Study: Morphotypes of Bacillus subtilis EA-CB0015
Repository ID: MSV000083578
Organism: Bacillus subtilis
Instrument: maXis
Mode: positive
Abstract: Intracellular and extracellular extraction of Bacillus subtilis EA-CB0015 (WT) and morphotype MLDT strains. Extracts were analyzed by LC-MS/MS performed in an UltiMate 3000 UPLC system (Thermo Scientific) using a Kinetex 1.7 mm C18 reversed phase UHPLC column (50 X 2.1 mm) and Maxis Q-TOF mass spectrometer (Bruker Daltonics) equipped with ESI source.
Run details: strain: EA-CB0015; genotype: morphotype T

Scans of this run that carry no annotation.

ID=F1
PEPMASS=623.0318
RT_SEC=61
(331.954) 17, (393.970) 30, (413.976) 24, (415.974) 19
(455.990) 24, (475.992) 25, (477.988) 38, (540.004) 100
(558.017) 37, (623.030) 59
END

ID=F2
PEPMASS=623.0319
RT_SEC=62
(331.953) 14, (393.971) 26, (413.977) 16, (415.972) 15
(455.987) 22, (475.994) 24, (477.989) 39, (540.006) 100
(558.019) 33, (623.033) 89
END

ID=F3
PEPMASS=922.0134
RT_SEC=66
(211.054) 3, (265.944) 2, (276.093) 3, (301.133) 10
(350.016) 2, (485.714) 2, (693.165) 3, (725.151) 2
(789.961) 2, (922.012) 100
END

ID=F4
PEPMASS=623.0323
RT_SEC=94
(393.970) 24, (413.977) 16, (415.971) 16, (455.987) 19
(475.994) 24, (477.988) 40, (540.007) 100, (541.009) 12
(558.018) 33, (623.032) 87
END

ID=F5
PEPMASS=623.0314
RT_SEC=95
(331.953) 15, (393.971) 26, (413.977) 15, (415.973) 15
(455.986) 24, (475.993) 25, (477.989) 40, (540.006) 100
(558.015) 36, (623.032) 89
END

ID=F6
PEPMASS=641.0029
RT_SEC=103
(163.014) 7, (187.131) 7, (459.051) 7, (477.993) 8
(541.008) 8, (562.003) 7, (582.027) 14, (602.021) 100
(603.032) 12, (622.036) 6
END

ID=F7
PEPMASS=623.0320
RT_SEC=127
(393.971) 21, (413.976) 15, (415.972) 15, (455.987) 20
(475.992) 24, (477.989) 39, (540.006) 100, (541.009) 12
(558.016) 36, (623.031) 88
END

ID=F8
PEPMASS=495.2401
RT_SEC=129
(129.103) 11, (157.100) 9, (166.087) 9, (202.082) 6
(229.155) 14, (259.115) 100, (261.130) 5, (331.219) 5
(376.162) 5, (434.349) 6
END

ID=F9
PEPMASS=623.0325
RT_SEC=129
(331.953) 15, (393.971) 23, (413.976) 17, (455.986) 24
(475.994) 26, (477.990) 44, (540.007) 100, (541.008) 13
(558.015) 33, (623.032) 95
END

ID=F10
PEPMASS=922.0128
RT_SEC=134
(284.104) 3, (294.166) 3, (301.075) 8, (317.099) 3
(321.041) 2, (453.950) 3, (622.030) 4, (773.418) 2
(789.977) 5, (922.016) 100
END

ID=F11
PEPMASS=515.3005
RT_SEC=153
(129.102) 43, (171.114) 33, (181.098) 12, (199.109) 29
(199.178) 100, (200.184) 12, (201.126) 15, (218.150) 28
(227.174) 18, (229.120) 14
END

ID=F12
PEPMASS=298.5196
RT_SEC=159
(110.073) 17, (129.102) 63, (141.099) 17, (147.113) 23
(156.101) 39, (169.133) 74, (201.127) 100, (202.125) 19
(226.155) 35, (244.163) 97
END

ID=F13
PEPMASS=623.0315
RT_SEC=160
(331.953) 13, (393.969) 22, (413.975) 14, (415.972) 15
(455.985) 21, (475.993) 23, (477.990) 41, (540.005) 100
(558.016) 33, (623.030) 90
END

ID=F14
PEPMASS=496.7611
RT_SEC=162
(110.073) 25, (129.099) 18, (183.149) 100, (184.150) 15
(211.145) 49, (215.137) 23, (224.118) 15, (226.152) 15
(252.104) 16, (323.179) 23
END

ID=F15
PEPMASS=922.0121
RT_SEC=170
(227.178) 3, (262.114) 3, (300.194) 3, (340.947) 3
(438.733) 3, (466.257) 3, (483.247) 10, (572.145) 3
(835.367) 4, (922.017) 100
END

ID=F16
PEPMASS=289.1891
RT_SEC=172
(103.054) 11, (120.081) 100, (129.103) 46, (130.101) 8
(132.011) 13, (183.118) 9, (200.138) 33, (216.092) 8
(227.134) 8, (256.167) 10
END

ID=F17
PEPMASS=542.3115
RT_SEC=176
(143.119) 100, (169.134) 27, (171.113) 64, (197.165) 27
(240.135) 37, (311.171) 51, (315.164) 30, (393.226) 30
(410.244) 38, (460.255) 27
END

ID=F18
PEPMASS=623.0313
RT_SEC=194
(393.971) 26, (413.977) 16, (415.971) 16, (455.986) 20
(475.994) 26, (477.989) 41, (540.005) 100, (541.009) 14
(558.016) 33, (623.032) 90
END

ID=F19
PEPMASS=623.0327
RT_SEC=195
(331.954) 15, (393.970) 24, (413.977) 18, (415.971) 18
(455.986) 23, (475.994) 23, (477.989) 45, (540.006) 100
(558.017) 36, (623.032) 90
END

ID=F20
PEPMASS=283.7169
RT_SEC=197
(96.081) 3, (113.107) 7, (114.092) 100, (115.092) 4
(209.166) 38, (210.165) 7, (226.192) 13, (227.175) 12
(228.158) 19, (229.160) 3
END

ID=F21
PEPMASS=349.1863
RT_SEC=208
(141.101) 30, (144.082) 13, (159.094) 29, (169.096) 53
(170.100) 13, (188.070) 41, (205.098) 18, (228.107) 12
(283.139) 100, (284.137) 19
END

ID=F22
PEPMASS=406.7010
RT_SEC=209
(159.093) 44, (185.091) 46, (188.071) 100, (205.097) 37
(213.088) 73, (266.113) 32, (283.141) 65, (284.124) 62
(302.149) 39, (398.166) 63
END

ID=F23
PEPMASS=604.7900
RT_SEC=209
(188.071) 9, (205.098) 13, (283.140) 2, (302.150) 100
(303.154) 16, (304.154) 4, (415.231) 3, (440.224) 4
(495.187) 4, (512.211) 12
END

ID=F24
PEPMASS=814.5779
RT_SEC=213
(793.600) 1, (814.579) 100
END

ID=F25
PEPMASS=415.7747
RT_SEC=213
(114.092) 8, (240.103) 7, (293.687) 10, (294.186) 6
(301.143) 6, (310.204) 6, (322.270) 6, (350.236) 8
(406.772) 7, (415.775) 100
END

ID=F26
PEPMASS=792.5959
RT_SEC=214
(322.251) 12, (341.248) 7, (436.345) 8, (548.409) 6
(662.512) 12, (679.520) 8, (774.587) 29, (775.583) 19
(776.587) 9, (792.588) 100
END

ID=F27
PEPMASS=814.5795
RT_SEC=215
(263.138) 1, (284.115) 2, (291.174) 2, (305.184) 1
(327.167) 2, (380.186) 1, (511.264) 2, (554.786) 1
(723.986) 1, (814.579) 100
END

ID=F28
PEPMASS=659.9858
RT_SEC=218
(183.149) 96, (184.155) 16, (211.144) 100, (212.145) 19
(213.159) 13, (235.112) 11, (324.226) 17, (445.255) 14
(446.251) 12, (602.023) 11
END

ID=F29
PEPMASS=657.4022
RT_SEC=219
(183.151) 93, (184.151) 16, (185.168) 14, (211.146) 100
(212.151) 10, (213.163) 11, (235.110) 34, (324.222) 20
(445.244) 37, (446.250) 12
END

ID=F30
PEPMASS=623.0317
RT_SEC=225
(331.952) 14, (393.972) 24, (413.976) 17, (415.971) 16
(455.986) 23, (475.994) 25, (477.990) 40, (540.007) 100
(558.016) 31, (623.033) 97
END

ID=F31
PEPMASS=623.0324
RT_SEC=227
(393.971) 23, (413.978) 14, (415.973) 12, (455.987) 20
(475.992) 23, (477.989) 42, (540.006) 100, (541.009) 12
(558.016) 32, (623.033) 93
END

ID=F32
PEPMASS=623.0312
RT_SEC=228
(331.952) 11, (393.970) 25, (413.976) 13, (415.971) 15
(455.988) 18, (475.994) 22, (477.990) 38, (540.006) 100
(558.018) 33, (623.032) 83
END

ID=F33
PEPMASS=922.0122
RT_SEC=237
(120.067) 3, (175.034) 3, (219.094) 3, (420.231) 3
(425.202) 3, (473.269) 17, (672.331) 3, (740.355) 3
(789.992) 4, (922.015) 100
END

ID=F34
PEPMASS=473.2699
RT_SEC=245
(149.070) 5, (203.053) 10, (206.916) 5, (248.129) 5
(293.192) 7, (309.174) 7, (311.221) 8, (388.185) 8
(471.259) 12, (473.271) 100
END

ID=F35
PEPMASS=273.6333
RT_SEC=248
(95.088) 17, (174.006) 49, (192.018) 100, (204.020) 14
(210.029) 54, (222.029) 24, (240.038) 15, (256.120) 16
(270.103) 16, (270.137) 16
END

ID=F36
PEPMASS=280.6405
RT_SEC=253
(95.086) 11, (98.976) 13, (107.089) 8, (168.018) 13
(174.005) 34, (192.018) 100, (210.028) 65, (218.036) 12
(234.036) 15, (270.100) 19
END

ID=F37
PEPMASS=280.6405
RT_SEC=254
(168.022) 13, (174.008) 26, (177.012) 11, (180.097) 11
(192.018) 100, (210.029) 39, (218.040) 17, (234.023) 26
(270.101) 22, (273.133) 11
END

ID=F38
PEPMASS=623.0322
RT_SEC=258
(331.952) 13, (393.969) 25, (413.977) 18, (415.970) 15
(455.987) 23, (475.994) 27, (477.990) 40, (540.005) 100
(558.017) 34, (623.032) 87
END

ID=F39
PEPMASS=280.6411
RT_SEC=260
(174.007) 41, (192.017) 100, (193.026) 9, (204.018) 37
(210.027) 45, (215.031) 9, (222.027) 28, (240.040) 9
(266.140) 9, (270.132) 9
END

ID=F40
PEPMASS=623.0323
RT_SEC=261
(331.955) 12, (393.970) 24, (413.976) 16, (415.972) 15
(455.986) 23, (475.993) 24, (477.989) 38, (540.005) 100
(558.015) 32, (623.031) 84
END

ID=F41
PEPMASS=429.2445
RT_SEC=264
(123.041) 6, (322.205) 9, (340.181) 7, (340.213) 27
(341.213) 10, (356.212) 6, (358.228) 15, (384.210) 7
(402.221) 9, (429.246) 100
END

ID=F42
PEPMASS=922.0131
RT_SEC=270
(181.051) 3, (195.095) 3, (251.106) 3, (404.243) 3
(552.035) 2, (558.316) 3, (565.963) 3, (622.020) 2
(789.990) 4, (922.012) 100
END

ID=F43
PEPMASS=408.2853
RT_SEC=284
(151.126) 6, (266.868) 3, (275.254) 7, (289.232) 3
(303.242) 100, (304.245) 18, (305.248) 4, (321.249) 5
(390.276) 7, (408.284) 16
END

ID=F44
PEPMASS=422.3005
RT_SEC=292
(177.136) 4, (275.247) 12, (303.240) 100, (304.245) 20
(321.251) 16, (322.253) 9, (360.295) 7, (361.314) 5
(378.273) 4, (422.303) 22
END

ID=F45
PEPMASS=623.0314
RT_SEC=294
(331.954) 14, (393.970) 25, (415.971) 13, (455.987) 15
(475.993) 22, (477.989) 41, (540.006) 100, (541.010) 14
(558.018) 33, (623.033) 93
END

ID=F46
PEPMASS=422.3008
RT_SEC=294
(125.076) 6, (149.111) 8, (150.116) 7, (303.242) 100
(304.199) 5, (304.248) 21, (321.248) 18, (331.214) 5
(360.300) 14, (422.302) 10
END

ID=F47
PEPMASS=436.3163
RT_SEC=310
(120.067) 6, (165.143) 5, (289.263) 6, (317.258) 100
(318.260) 28, (335.268) 11, (374.320) 8, (375.319) 5
(418.309) 5, (436.316) 20
END

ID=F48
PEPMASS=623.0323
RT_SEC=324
(331.954) 13, (393.970) 29, (413.977) 15, (415.971) 16
(455.988) 22, (475.993) 29, (477.989) 47, (540.007) 100
(558.017) 39, (623.032) 93
END

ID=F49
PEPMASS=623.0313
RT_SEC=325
(331.954) 13, (393.969) 27, (413.978) 17, (415.972) 16
(455.987) 20, (475.991) 23, (477.988) 39, (540.006) 100
(558.017) 33, (623.031) 86
END

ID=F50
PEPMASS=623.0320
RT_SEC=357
(331.953) 16, (393.970) 26, (413.975) 21, (415.972) 17
(455.986) 20, (475.991) 27, (477.988) 45, (540.006) 100
(558.016) 34, (623.033) 91
END

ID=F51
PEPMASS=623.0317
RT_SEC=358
(331.953) 16, (393.969) 26, (413.974) 19, (415.971) 17
(455.986) 19, (475.992) 25, (477.989) 40, (540.006) 100
(558.017) 33, (623.032) 82
END

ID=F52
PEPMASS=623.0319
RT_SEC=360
(331.953) 13, (393.969) 29, (413.974) 18, (415.973) 17
(455.987) 21, (475.992) 27, (477.988) 43, (540.005) 100
(558.018) 37, (623.032) 83
END

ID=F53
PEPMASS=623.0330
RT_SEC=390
(393.970) 22, (413.979) 14, (415.972) 12, (455.988) 19
(475.994) 23, (477.990) 36, (540.005) 100, (541.004) 12
(558.017) 31, (623.032) 84
END

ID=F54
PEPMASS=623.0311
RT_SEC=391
(331.952) 15, (393.970) 21, (413.977) 13, (415.973) 16
(455.987) 19, (475.993) 21, (477.990) 41, (540.006) 100
(558.017) 32, (623.033) 86
END

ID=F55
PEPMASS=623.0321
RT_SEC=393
(393.970) 24, (413.975) 14, (415.973) 16, (455.987) 23
(475.994) 23, (477.989) 46, (540.005) 100, (541.011) 13
(558.015) 35, (623.032) 83
END

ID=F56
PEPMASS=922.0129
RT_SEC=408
(151.075) 5, (183.172) 4, (243.087) 4, (307.129) 4
(334.071) 4, (344.145) 4, (373.239) 4, (453.174) 4
(789.986) 7, (922.016) 100
END

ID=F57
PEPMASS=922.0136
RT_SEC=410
(155.012) 5, (157.024) 5, (175.038) 4, (184.034) 5
(200.848) 5, (458.901) 5, (663.132) 4, (769.254) 4
(789.980) 5, (922.026) 100
END

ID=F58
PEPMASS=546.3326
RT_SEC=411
(164.931) 6, (172.041) 7, (249.113) 7, (279.151) 6
(319.109) 32, (320.118) 7, (375.173) 100, (376.181) 21
(431.241) 24, (486.126) 6
END

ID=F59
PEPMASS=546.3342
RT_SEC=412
(263.050) 18, (319.111) 35, (320.113) 9, (375.113) 5
(375.173) 100, (376.173) 30, (377.176) 4, (431.236) 13
(487.287) 7, (509.277) 10
END

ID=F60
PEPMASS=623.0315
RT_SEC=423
(331.953) 16, (393.971) 29, (413.977) 16, (415.972) 17
(455.986) 25, (475.992) 24, (477.987) 49, (540.005) 100
(558.017) 42, (623.031) 87
END
